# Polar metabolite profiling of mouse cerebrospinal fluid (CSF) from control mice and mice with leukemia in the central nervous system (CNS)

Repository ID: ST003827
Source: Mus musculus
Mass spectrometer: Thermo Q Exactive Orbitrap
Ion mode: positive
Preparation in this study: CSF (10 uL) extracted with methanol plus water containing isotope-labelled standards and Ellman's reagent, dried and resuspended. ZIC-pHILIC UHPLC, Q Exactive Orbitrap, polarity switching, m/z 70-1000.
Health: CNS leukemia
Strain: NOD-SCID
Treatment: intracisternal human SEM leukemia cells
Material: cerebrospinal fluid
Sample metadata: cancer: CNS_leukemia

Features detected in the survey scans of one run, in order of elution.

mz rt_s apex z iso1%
234.822 1033 4.0e5 - -
613.337 1033 3.6e5 - -
162.997 1033 3.1e5 - -
77.642 1033 2.9e5 - -
91.421 1033 2.8e5 - -
422.871 1033 2.7e5 - -
254.932 1033 2.5e5 - -
98.308 1033 2.1e5 - -
98.310 1033 2.0e5 - -
84.969 1033 1.7e5 - -
791.791 1034 2.3e6 1 16
954.682 1034 2.0e6 - -
968.774 1034 1.9e6 - -
886.763 1034 1.8e6 1 17
932.701 1034 1.8e6 1 19
541.818 1034 1.7e6 - -
771.782 1034 1.5e6 - -
605.790 1034 1.4e6 - -
358.917 1034 1.4e6 - -
643.836 1034 1.2e6 - -
526.831 1034 1.1e6 - -
674.836 1034 1.0e6 - -
888.741 1034 1.0e6 1 79
823.293 1034 9.5e5 - -
854.293 1034 9.0e5 - -
834.284 1034 8.0e5 - -
550.836 1034 7.2e5 - -
340.859 1034 7.0e5 - -
750.301 1034 6.6e5 - -
843.302 1034 6.2e5 - -
689.773 1034 5.3e5 - -
846.745 1034 5.1e5 - -
168.953 1034 5.1e5 - -
316.906 1034 4.4e5 - -
949.266 1034 4.0e5 - -
717.329 1034 3.8e5 - -
784.778 1034 3.3e5 - -
976.664 1034 3.3e5 - -
70.315 1034 3.1e5 - -
73.196 1034 3.0e5 - -
747.827 1034 3.0e5 - -
73.195 1034 3.0e5 - -
938.777 1034 2.5e5 - -
88.978 1034 2.4e5 - -
88.977 1034 2.3e5 - -
668.291 1034 2.1e5 - -
100.752 1034 2.1e5 - -
84.531 1034 1.9e5 - -
665.818 1036 2.0e6 - -
128.947 1036 1.9e6 - -
758.818 1036 1.7e6 - -
106.971 1036 1.6e6 - -
169.980 1036 1.4e6 - -
740.782 1036 1.4e6 - -
234.929 1036 1.4e6 - -
157.083 1036 1.3e6 - -
948.764 1036 1.2e6 - -
561.827 1036 1.2e6 - -
102.974 1036 9.6e5 - -
862.810 1036 9.3e5 - -
709.782 1036 8.7e5 - -
170.950 1036 7.9e5 - -
926.783 1036 7.5e5 - -
812.302 1036 7.4e5 - -
876.275 1036 5.9e5 2 64
700.765 1036 5.7e5 - -
234.901 1036 5.0e5 - -
803.284 1036 5.0e5 2 72
859.708 1036 4.9e5 - -
497.855 1036 4.6e5 - -
929.258 1036 4.3e5 - -
466.841 1036 4.2e5 - -
888.705 1036 3.7e5 - -
142.967 1036 3.5e5 - -
825.265 1036 3.4e5 - -
435.854 1036 3.0e5 - -
79.646 1036 2.9e5 - -
79.647 1036 2.8e5 - -
741.284 1036 2.5e5 - -
376.858 1036 2.4e5 - -
707.809 1038 2.2e6 - -
623.827 1038 1.6e6 - -
634.818 1038 1.4e6 - -
581.836 1038 1.4e6 - -
855.764 1038 1.4e6 - -
687.800 1038 1.2e6 - -
824.763 1038 1.2e6 - -
448.848 1038 1.2e6 - -
837.727 1038 1.0e6 - -
835.755 1038 9.4e5 - -
959.755 1038 8.7e5 - -
539.846 1038 8.5e5 - -
865.283 1038 8.1e5 - -
711.754 1038 7.3e5 - -
908.745 1038 7.1e5 - -
739.311 1038 6.6e5 2 129
207.074 1038 6.5e5 - -
792.293 1038 6.1e5 2 61
795.737 1038 5.8e5 - -
699.291 1038 4.8e5 - -
899.728 1038 4.4e5 - -
559.854 1038 4.1e5 - -
528.853 1038 3.9e5 - -
688.301 1038 3.6e5 - -
644.338 1038 3.5e5 - -
72.758 1038 3.4e5 - -
898.758 1038 3.2e5 - -
275.032 1038 3.1e5 - -
70.754 1038 3.0e5 - -
927.284 1038 2.9e5 - -
82.089 1038 2.7e5 - -
95.060 1038 2.3e5 - -
802.782 1039 2.0e6 1 18
848.718 1039 1.8e6 - -
128.993 1039 1.5e6 - -
910.720 1039 1.5e6 - -
870.701 1039 1.4e6 - -
793.764 1039 1.2e6 - -
823.795 1039 1.2e6 - -
302.904 1039 1.1e6 - -
781.302 1039 1.0e6 - -
667.791 1039 1.0e6 - -
762.763 1039 8.3e5 - -
939.746 1039 7.2e5 - -
499.827 1039 7.2e5 - -
342.896 1039 6.2e5 - -
806.760 1039 6.0e5 - -
677.310 1039 4.8e5 - -
550.869 1039 4.6e5 - -
822.741 1039 4.2e5 - -
514.832 1039 3.7e5 - -
961.727 1039 3.3e5 - -
70.753 1039 3.1e5 - -
868.726 1039 3.0e5 - -
86.973 1039 2.7e5 - -
80.084 1039 1.8e5 - -
813.773 1041 1.8e6 - -
319.902 1041 1.7e6 - -
603.819 1041 1.3e6 - -
601.845 1041 8.5e5 - -
678.781 1041 6.3e5 - -
919.737 1041 4.9e5 - -
970.744 1041 4.6e5 - -
686.328 1041 4.1e5 - -
84.963 1041 3.4e5 - -
836.257 1041 2.6e5 - -
90.977 1041 2.6e5 - -
593.328 1041 2.6e5 - -
866.760 1042 2.1e6 - -
685.827 1042 1.8e6 - -
937.775 1042 1.8e6 - -
950.737 1042 1.5e6 - -
382.878 1042 1.4e6 - -
751.772 1042 1.1e6 - -
274.925 1042 1.0e6 - -
128.945 1042 9.9e5 - -
519.837 1042 9.8e5 - -
583.809 1042 9.2e5 - -
320.903 1042 8.3e5 - -
426.867 1042 7.9e5 - -
946.791 1042 7.7e5 - -
549.868 1042 7.6e5 - -
408.868 1042 7.4e5 - -
442.900 1042 7.2e5 - -
209.972 1042 6.8e5 - -
918.266 1042 6.6e5 - -
773.754 1042 6.4e5 - -
728.320 1042 5.9e5 - -
783.776 1042 5.8e5 - -
834.784 1042 5.5e5 - -
168.953 1042 5.1e5 - -
781.802 1042 4.9e5 - -
413.265 1042 4.6e5 - -
657.302 1042 4.1e5 - -
528.886 1042 3.9e5 - -
801.311 1042 3.9e5 - -
75.200 1042 3.8e5 - -
696.848 1042 3.4e5 - -
719.802 1042 3.2e5 - -
292.920 1042 3.1e5 - -
72.757 1042 3.0e5 - -
606.293 1042 2.9e5 - -
274.787 1042 2.9e5 - -
275.029 1042 2.9e5 - -
86.974 1042 2.6e5 - -
91.697 1042 2.3e5 - -
100.751 1042 2.1e5 - -
84.970 1042 2.1e5 - -
89.415 1042 2.0e5 - -
80.085 1042 2.0e5 - -
612.836 1044 1.3e6 - -
234.927 1044 1.2e6 - -
815.746 1044 1.2e6 - -
717.831 1044 1.0e6 1 44
721.776 1044 6.2e5 1 40
854.794 1044 5.9e5 - -
248.930 1044 5.5e5 - -
666.321 1044 4.4e5 - -
938.276 1044 3.9e5 - -
941.718 1044 3.5e5 - -
